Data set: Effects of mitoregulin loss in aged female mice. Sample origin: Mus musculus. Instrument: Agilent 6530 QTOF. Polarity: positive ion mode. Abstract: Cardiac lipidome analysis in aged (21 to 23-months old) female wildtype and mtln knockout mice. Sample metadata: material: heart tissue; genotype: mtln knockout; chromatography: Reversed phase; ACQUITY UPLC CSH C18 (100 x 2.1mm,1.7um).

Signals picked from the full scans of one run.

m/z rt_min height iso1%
828.559 8.16 2.7e3 58
517.889 8.16 1.8e3 76
195.122 8.17 8.7e3 13
1512.106 8.17 5.0e3 -
874.579 8.17 4.1e3 53
1626.152 8.17 3.8e3 82
186.057 8.17 3.2e3 -
559.517 8.17 2.5e3 -
742.569 8.17 2.3e3 55
1598.177 8.17 2.2e3 93
841.632 8.17 1.7e3 -
851.090 8.17 1.7e3 -
1581.170 8.18 8.0e3 -
1648.218 8.18 5.6e3 89
1672.217 8.18 4.6e3 94
610.625 8.18 2.5e3 -
1646.198 8.18 2.3e3 99
1586.150 8.19 2.8e3 75
1634.160 8.19 2.0e3 -
628.785 8.19 1.6e3 91
1544.108 8.20 9.2e3 84
1431.002 8.20 7.0e3 82
1087.736 8.20 3.6e3 74
1610.158 8.20 3.2e3 100
1568.127 8.20 2.7e3 97
1499.060 8.20 2.5e3 -
1489.118 8.20 2.1e3 62
1612.165 8.22 1.3e4 93
1429.018 8.22 5.3e3 54
1551.137 8.22 2.6e3 -
1588.165 8.23 1.2e4 90
714.541 8.23 2.1e3 55
1520.108 8.24 2.2e4 98
1407.000 8.24 1.4e4 93
1221.962 8.24 9.2e3 82
829.677 8.24 3.5e3 -
950.735 8.24 2.6e3 59
1497.098 8.24 2.1e3 -
1496.126 8.24 2.0e3 -
878.679 8.24 1.8e3 -
682.696 8.25 1.9e4 -
682.811 8.25 6.9e3 -
1425.003 8.25 6.6e3 104
723.536 8.25 4.0e3 -
1550.140 8.25 2.8e3 -
1384.965 8.25 2.2e3 94
1366.856 8.25 2.1e3 47
1559.130 8.25 1.9e3 -
1356.940 8.25 1.8e3 86
1370.956 8.26 1.3e4 93
1398.987 8.26 1.1e4 95
1363.855 8.26 9.6e3 88
766.924 8.26 9.3e3 -
1528.109 8.26 2.9e3 89
1445.013 8.26 1.8e3 79
766.798 8.27 2.4e4 -
707.493 8.27 7.0e3 -
1460.987 8.27 5.4e3 94
1237.815 8.27 3.4e3 72
1469.012 8.27 2.9e3 104
1465.014 8.27 2.0e3 95
782.572 8.29 2.6e4 43
1427.016 8.29 1.1e4 78
1582.124 8.29 6.8e3 91
877.678 8.29 3.2e3 -
1574.097 8.29 3.0e3 96
1600.162 8.29 2.8e3 101
798.547 8.31 2.4e4 49
733.607 8.31 1.9e3 -
716.513 8.32 4.9e3 76
694.496 8.32 2.2e3 63
762.569 8.33 1.8e4 51
550.629 8.33 7.9e3 46
531.902 8.33 6.2e3 61
1301.940 8.33 6.1e3 89
723.527 8.33 4.6e3 -
1062.793 8.33 4.1e3 68
829.563 8.33 2.8e3 -
846.603 8.35 6.5e3 59
848.507 8.35 4.8e3 61
831.586 8.35 2.0e3 -
701.410 8.36 2.2e4 44
785.581 8.36 3.3e3 -
639.497 8.36 3.1e3 54
698.592 8.36 2.6e3 48
872.600 8.36 2.1e3 -
999.636 8.37 3.3e3 70
676.528 8.39 3.9e3 -
677.523 8.39 2.0e3 -
856.584 8.41 9.1e3 54
1326.941 8.42 3.3e3 51
844.619 8.42 2.8e3 60
816.555 8.43 1.9e4 51
390.312 8.43 2.0e3 -
881.673 8.43 1.7e3 70
432.246 8.43 1.6e3 -
679.471 8.44 1.1e4 -
732.577 8.44 2.7e3 48
1588.152 8.44 2.6e3 96
666.483 8.44 2.2e3 -
771.589 8.45 1.9e4 -
804.603 8.45 4.7e3 -
830.654 8.45 3.9e3 -
724.526 8.45 3.4e3 46
860.615 8.46 2.2e4 52
884.615 8.46 1.7e4 52
876.594 8.46 2.6e3 57
900.589 8.46 2.2e3 72
756.566 8.46 1.9e3 -
888.648 8.48 1.0e4 54
1547.126 8.48 2.3e3 -
774.570 8.49 1.6e4 -
689.512 8.50 3.3e3 63
1504.107 8.50 2.6e3 93
853.670 8.50 2.4e3 -
805.606 8.50 2.3e3 -
1614.174 8.50 2.2e3 -
1590.179 8.50 2.2e3 111
1616.183 8.50 1.9e3 77
1511.184 8.51 5.6e3 95
1007.640 8.51 4.0e3 85
732.571 8.51 2.8e3 -
1554.172 8.51 2.2e3 86
684.557 8.52 2.1e4 48
1533.167 8.52 3.2e3 86
1530.135 8.52 3.2e3 99
1565.173 8.52 2.0e3 -
1621.235 8.52 1.7e3 -
783.598 8.54 1.7e4 -
1537.191 8.54 5.5e3 99
1518.261 8.54 4.6e3 95
704.558 8.54 4.2e3 -
1515.153 8.54 3.4e3 -
1556.157 8.54 2.9e3 91
1546.177 8.54 2.3e3 -
1449.136 8.54 1.7e3 -
303.181 8.55 4.0e3 26
569.334 8.55 3.3e3 44
427.252 8.55 3.3e3 35
1562.166 8.55 2.9e3 101
751.408 8.56 1.0e4 67
1521.232 8.56 9.5e3 88
746.453 8.56 7.3e3 64
1524.199 8.56 6.7e3 82
1540.178 8.56 5.6e3 96
767.382 8.56 3.4e3 67
783.106 8.56 2.7e3 42
1554.203 8.57 2.1e3 -
1566.184 8.58 3.7e3 105
798.100 8.59 3.1e3 -
1589.173 8.59 2.2e3 -
1550.211 8.61 2.0e4 89
1547.238 8.61 1.0e4 95
1572.193 8.61 5.4e3 -
1569.207 8.61 3.9e3 94
787.103 8.61 2.9e3 41
1191.404 8.61 2.2e3 126
850.632 8.62 2.4e4 51
796.113 8.62 2.7e3 63
801.109 8.63 2.7e3 -
745.575 8.63 2.3e3 -
691.489 8.63 2.0e3 -
1189.908 8.63 1.8e3 136
833.646 8.64 1.2e4 -
371.283 8.64 9.9e3 48
875.716 8.64 3.5e3 67
1622.223 8.64 3.2e3 87
1621.235 8.64 2.0e3 -
792.609 8.65 2.2e4 -
1598.207 8.65 1.3e4 125
799.611 8.65 1.1e4 90
1573.243 8.65 8.8e3 99
793.583 8.65 5.7e3 -
755.578 8.65 5.7e3 35
372.282 8.65 4.4e3 40
1193.413 8.65 3.5e3 125
1568.187 8.65 2.9e3 -
1598.714 8.65 2.3e3 93
1587.714 8.65 2.1e3 124
1202.914 8.65 1.9e3 123
1516.164 8.67 5.6e3 88
889.735 8.67 4.9e3 53
1595.217 8.67 3.1e3 97
1538.150 8.67 2.4e3 90
572.402 8.67 1.8e3 114
916.471 8.68 3.1e3 80
684.204 8.68 2.5e3 59
858.097 8.68 2.4e3 152
1013.713 8.68 2.4e3 72
1592.188 8.68 1.9e3 77
803.118 8.68 1.8e3 108
811.103 8.69 9.5e3 -
1584.203 8.69 3.1e3 93
809.117 8.69 2.7e3 63
798.109 8.69 2.1e3 -
822.122 8.69 1.8e3 63
987.551 8.69 1.7e3 68
826.587 8.70 1.4e4 51
878.587 8.70 7.2e3 -
673.491 8.70 5.0e3 79
802.604 8.70 3.6e3 54
1007.607 8.70 2.5e3 75
1608.197 8.70 2.1e3 81
1606.198 8.70 1.9e3 -
771.580 8.70 1.9e3 -
1625.216 8.70 1.7e3 147
807.624 8.71 2.6e4 52
820.589 8.71 1.7e4 54
634.541 8.71 1.0e4 47
584.525 8.71 2.5e3 40
819.588 8.71 2.3e3 -
908.577 8.71 2.2e3 60
986.548 8.72 2.3e3 -
1427.102 8.72 1.7e3 93
828.568 8.74 4.7e3 47
895.577 8.74 4.4e3 57
879.593 8.74 4.2e3 39
868.563 8.74 2.4e3 67
842.581 8.74 2.0e3 75
823.616 8.75 5.5e3 -
860.615 8.75 4.9e3 64
639.496 8.75 3.9e3 43
960.494 8.75 3.0e3 57
824.110 8.75 2.3e3 38
876.636 8.75 2.0e3 -
1453.119 8.76 2.8e3 86
886.627 8.76 2.2e3 55
660.557 8.77 1.8e4 45
792.581 8.77 7.1e3 -
856.586 8.77 5.3e3 59
852.598 8.77 3.7e3 54
904.604 8.77 2.0e3 69
665.511 8.78 1.6e4 44
731.583 8.80 2.8e3 -
804.589 8.80 2.6e3 54
1376.139 8.80 2.1e3 87
720.557 8.81 1.0e4 49
1231.050 8.81 2.9e3 87
798.621 8.81 2.7e3 -
801.579 8.81 1.9e3 -
588.533 8.82 2.6e4 40
686.572 8.82 7.6e3 48
854.663 8.82 6.4e3 59
667.671 8.82 4.9e3 45
1257.069 8.82 1.7e3 106
691.529 8.83 9.9e3 47
653.655 8.83 8.3e3 46
548.540 8.83 5.2e3 52
685.437 8.83 4.5e3 51
1154.075 8.83 4.4e3 76
707.502 8.83 3.9e3 -
604.507 8.83 3.6e3 -
708.508 8.83 3.5e3 -
388.255 8.83 1.8e3 -
776.603 8.84 4.8e3 -
872.643 8.84 2.0e3 56
705.568 8.84 1.8e3 46
761.642 8.86 1.1e4 -
1181.038 8.86 8.9e3 81
846.634 8.86 5.6e3 57
1179.796 8.86 2.4e3 75
124.087 8.86 2.1e3 -
840.644 8.87 1.2e4 52
151.096 8.87 4.9e3 -
813.634 8.87 2.5e3 -
756.627 8.88 3.2e3 54
631.470 8.89 2.4e4 40
1209.008 8.89 9.2e3 44
768.555 8.89 8.6e3 44
818.622 8.89 1.8e3 -
717.563 8.90 9.7e3 53
876.652 8.91 3.2e3 62
1207.062 8.93 8.1e3 -
712.608 8.93 2.8e3 49
432.247 8.94 1.9e3 -
614.549 8.95 2.5e4 -
679.672 8.95 9.9e3 -
574.554 8.95 6.4e3 40
256.175 8.95 3.8e3 -
1206.108 8.95 2.4e3 -
1233.072 8.96 1.6e4 111
786.607 8.96 8.2e3 54
693.686 8.96 5.8e3 48
630.523 8.96 3.4e3 -
853.665 8.96 2.9e3 -
783.582 8.96 2.8e3 -
1260.035 8.97 1.6e4 83
512.871 8.97 1.5e4 66
1024.734 8.97 1.4e4 66
831.694 8.97 1.2e4 51
813.674 8.97 5.7e3 -
706.635 8.97 3.4e3 47
793.589 8.97 3.3e3 -
794.598 8.97 2.8e3 -
619.536 8.97 1.7e3 50
776.627 8.99 1.4e4 -
833.608 8.99 7.3e3 -
828.644 8.99 6.1e3 62
805.673 8.99 5.0e3 -
222.112 8.99 3.6e3 -
664.585 8.99 2.9e3 -
1414.157 8.99 2.9e3 92
866.657 8.99 2.7e3 49
667.129 8.99 2.6e3 -
898.723 8.99 2.3e3 73
720.639 8.99 1.9e3 -
196.128 8.99 1.7e3 -
848.650 9.00 9.2e3 -
874.668 9.00 7.0e3 61
849.637 9.00 6.0e3 -
777.620 9.00 5.7e3 -
660.550 9.00 4.5e3 50
798.610 9.00 2.8e3 -
844.642 9.01 3.0e3 64
870.634 9.01 1.8e3 67
665.510 9.02 6.6e3 46
772.596 9.02 5.9e3 -
815.083 9.03 2.1e3 61
261.131 9.04 3.4e3 -
865.639 9.06 1.6e3 -
824.622 9.08 7.3e3 -
825.641 9.08 4.0e3 -
338.341 9.08 1.7e3 -
224.128 9.09 7.9e3 -
772.613 9.09 6.5e3 -
1229.054 9.09 1.9e3 78
502.322 9.09 1.7e3 -
830.603 9.10 7.8e3 52
848.559 9.10 4.1e3 -
891.691 9.10 2.3e3 -
748.621 9.12 2.5e4 45
826.574 9.12 1.9e4 50
821.650 9.12 1.6e4 64
605.584 9.12 1.5e4 41
770.602 9.12 3.4e3 53
780.592 9.13 1.3e4 52
610.615 9.13 9.8e3 47
626.514 9.13 9.6e3 41
1198.087 9.13 5.6e3 71
1175.099 9.13 3.4e3 71
1130.125 9.13 2.8e3 79
624.634 9.13 1.9e3 46
638.655 9.14 1.2e4 43
603.522 9.14 5.5e3 -
591.396 9.14 5.5e3 43
1152.104 9.14 5.0e3 78
664.670 9.14 4.5e3 45
866.660 9.14 3.5e3 59
590.552 9.14 3.3e3 42
609.535 9.14 1.9e3 -
718.577 9.14 1.8e3 44
330.334 9.14 1.8e3 -
905.706 9.14 1.7e3 -
679.431 9.16 1.0e4 -
662.571 9.16 4.1e3 48
667.527 9.18 7.6e3 49
683.499 9.19 3.2e3 65
717.388 9.20 2.1e3 43
653.510 9.20 1.8e3 -
793.572 9.20 1.6e3 -
649.519 9.21 2.3e3 58
240.152 9.21 1.9e3 -
100.112 9.22 2.3e3 -
305.157 9.23 1.8e3 -
187.060 9.23 1.8e3 -
701.410 9.23 1.7e3 53
225.209 9.25 4.7e3 16
211.192 9.25 2.5e3 -
761.567 9.25 2.2e3 -
413.267 9.25 1.7e3 -
654.463 9.26 8.4e3 89
119.125 9.26 5.9e3 -
303.128 9.26 4.5e3 15
704.560 9.26 3.9e3 51
1307.910 9.26 2.3e3 82
436.645 9.26 1.7e3 86
602.549 9.27 8.6e3 45
217.104 9.27 4.4e3 -
331.160 9.27 4.0e3 -
239.223 9.27 3.6e3 -
113.107 9.27 1.8e3 -
317.144 9.28 7.3e3 14
261.131 9.28 5.2e3 -
580.568 9.28 4.4e3 44
850.665 9.31 3.3e3 -
634.574 9.31 3.1e3 52
707.502 9.32 1.9e4 50
591.397 9.32 8.9e3 39
686.573 9.33 2.4e4 46
916.678 9.33 3.7e3 66
730.574 9.34 7.2e3 -
824.649 9.34 4.6e3 -
1177.781 9.34 2.3e3 86
829.613 9.34 1.8e3 -
985.562 9.34 1.7e3 57
890.662 9.35 6.7e3 63
903.653 9.35 5.0e3 59
731.565 9.35 4.1e3 -
1504.203 9.35 3.2e3 100
828.621 9.35 3.2e3 -
